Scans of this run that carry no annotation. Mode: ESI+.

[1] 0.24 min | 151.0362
m/z 82.014=26;86.993=75;87.993=8;96.988=10;100.025=33;101.024=8;105.003=100;106.004=7;107.002=6;110.009=11;118.035=45;119.040=9;123.014=90;124.015=5;125.012=5;128.020=31;130.022=3;146.030=24.

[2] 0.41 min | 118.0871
m/z 100.113=21;101.033=11;101.114=8;105.003=5;118.088=100.

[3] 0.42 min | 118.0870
m/z 100.114=11;118.087=100.

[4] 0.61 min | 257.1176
m/z 80.052=8;85.030=7;86.097=100;91.057=8;98.984=7;104.114=10;113.077=9;122.063=7;125.001=16;130.049=7;132.076=7;132.106=12;137.067=8;138.072=6;157.065=7;163.046=6;171.917=8;174.976=6;177.037=5;182.993=6;184.047=6;188.926=5.

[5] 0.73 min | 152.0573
m/z 83.049=9;92.049=25;94.040=18;95.059=29;100.022=14;105.004=13;106.048=16;110.009=26;110.035=100;112.042=10;123.010=15;128.045=32;133.032=14;135.030=85;152.059=98.

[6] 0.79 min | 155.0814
m/z 81.036=8;82.031=14;82.067=11;108.021=8;109.102=9;127.065=12;136.036=10;137.045=10;138.018=7;155.083=100.

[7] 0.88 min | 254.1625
m/z 79.056=6;84.082=6;91.053=5;97.075=9;98.060=21;103.054=14;110.075=5;119.038=9;123.055=7;125.073=22;127.097=5;129.098=5;137.048=69;150.108=7;150.983=7;167.121=39;182.121=5;195.114=100;196.082=8;197.117=7;214.966=5;238.174=8.

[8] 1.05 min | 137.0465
m/z 82.044=14;92.030=12;94.063=9;95.065=6;108.043=10;110.034=31;112.050=5;119.038=9;120.081=12;137.048=100.

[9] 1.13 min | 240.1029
m/z 84.080=32;91.053=12;94.067=14;112.037=11;116.073=13;127.052=10;136.965=8;152.066=10;157.064=10;161.095=10;167.072=8;179.012=12;190.944=13;196.119=12;212.111=14;230.078=18;240.105=100.

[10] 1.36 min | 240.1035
m/z 84.047=10;84.079=11;86.096=8;91.052=7;94.942=8;99.092=8;110.063=10;116.106=10;127.051=16;128.065=10;154.932=8;156.084=9;157.066=11;165.064=9;180.083=11;184.073=9;194.101=8;196.115=8;212.113=6;230.077=8;238.099=8;240.102=100.

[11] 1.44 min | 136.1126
m/z 91.056=100;93.077=13;105.047=10;116.059=8;119.038=9.

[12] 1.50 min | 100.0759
m/z 84.080=5;100.077=100.

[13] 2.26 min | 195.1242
m/z 79.053=4;84.080=10;84.960=5;89.065=14;107.049=49;108.053=8;120.081=4;135.046=100;135.071=14;136.049=9;165.043=10;176.119=14.

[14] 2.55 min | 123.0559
m/z 78.035=3;80.051=86;96.045=19;123.058=100.

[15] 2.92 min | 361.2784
m/z 79.055=4;83.085=9;84.081=5;85.028=100;86.031=10;97.066=4;97.106=2;111.078=3;119.085=5;121.103=2;123.113=3;129.076=4;142.084=3;144.100=10;145.048=5;151.111=6;156.890=3;163.148=5;204.127=7;215.114=3;283.190=5;361.280=10.

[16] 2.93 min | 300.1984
m/z 77.041=20;79.053=100;81.071=9;91.050=12;93.072=54;95.082=13;97.067=11;105.019=10;105.042=16;109.028=8;128.063=16;144.086=11;145.098=10;147.080=9;159.093=10;167.079=10;172.082=11;184.113=9;197.077=10;228.015=9;229.029=9;232.195=11.

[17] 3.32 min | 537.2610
m/z 78.035=5;80.050=11;85.029=3;89.058=4;91.054=6;95.047=2;97.047=3;100.080=3;106.028=4;107.084=19;108.090=5;119.085=48;120.089=10;123.056=100;124.063=13;129.055=3;133.068=3;135.080=22;156.140=3;191.116=3;193.124=2;415.210=6.

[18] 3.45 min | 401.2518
m/z 85.033=10;85.103=6;86.029=4;95.088=4;123.053=3;123.121=4;133.100=5;140.992=7;144.995=3;161.129=4;172.953=3;190.058=3;200.213=6;211.126=4;217.041=5;238.955=3;296.296=11;297.296=4;302.150=3;343.249=5;360.254=4;401.251=100.

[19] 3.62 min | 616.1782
m/z 121.066=3;468.105=4;483.125=15;484.132=6;485.138=2;495.153=5;496.155=9;497.144=37;498.151=100;499.155=35;500.159=6;555.164=4;556.177=2;557.165=74;558.168=26;559.165=3;614.180=4;616.178=56.

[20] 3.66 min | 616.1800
m/z 468.104=2;469.111=2;471.136=2;482.118=3;483.128=17;484.133=6;495.150=4;496.153=11;497.144=42;498.151=100;499.155=34;500.159=5;555.172=4;557.165=55;558.169=21;559.173=6;614.185=3;616.178=50.

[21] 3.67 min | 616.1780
m/z 468.105=4;482.119=3;483.129=11;484.132=6;485.144=2;495.151=2;496.152=9;497.142=37;498.151=100;499.153=32;500.158=5;555.169=5;556.172=3;557.165=69;558.166=22;614.180=4;616.179=52.

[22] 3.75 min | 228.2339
m/z 82.056=6;88.076=5;95.050=7;95.089=9;97.104=8;102.094=12;108.959=8;116.970=5;117.971=6;118.969=8;119.088=4;140.984=6;161.962=7;228.235=100.

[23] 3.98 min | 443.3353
m/z 82.075=3;84.044=1;84.080=2;90.061=1;99.084=3;123.124=3;136.061=2;148.112=1;148.971=2;152.063=1;161.119=2;169.120=1;226.210=1;229.061=1;246.065=2;443.336=100.

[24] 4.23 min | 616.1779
m/z 86.094=3;95.086=3;184.072=5;461.279=2;468.103=4;471.129=2;483.128=15;484.128=5;485.136=3;495.144=4;496.156=7;497.145=41;498.150=100;499.152=26;500.155=3;555.173=6;556.181=2;557.163=54;558.171=22;559.183=4;614.181=4;616.181=37.

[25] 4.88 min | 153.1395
m/z 83.058=5;84.048=20;114.090=23;125.099=14;136.090=18;153.141=100.

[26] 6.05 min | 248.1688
m/z 83.060=29;92.052=6;107.062=22;124.089=100;125.093=6;126.094=5;149.083=6;150.068=7;190.094=4;248.169=3.

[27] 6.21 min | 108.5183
m/z 76.933=8;78.999=11;85.004=11;85.045=3;88.060=16;96.010=9;97.010=59;98.008=7;99.005=10;106.016=100.

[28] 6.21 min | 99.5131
m/z 76.932=42;88.006=50;88.071=19;92.950=89;94.945=24;97.010=100.

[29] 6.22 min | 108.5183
m/z 84.003=9;89.001=13;93.007=16;97.011=82;99.006=10;101.947=8;106.015=100;107.013=41.

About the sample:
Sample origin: Mus musculus
Instrument: maXis
Material: heart tissue
Health: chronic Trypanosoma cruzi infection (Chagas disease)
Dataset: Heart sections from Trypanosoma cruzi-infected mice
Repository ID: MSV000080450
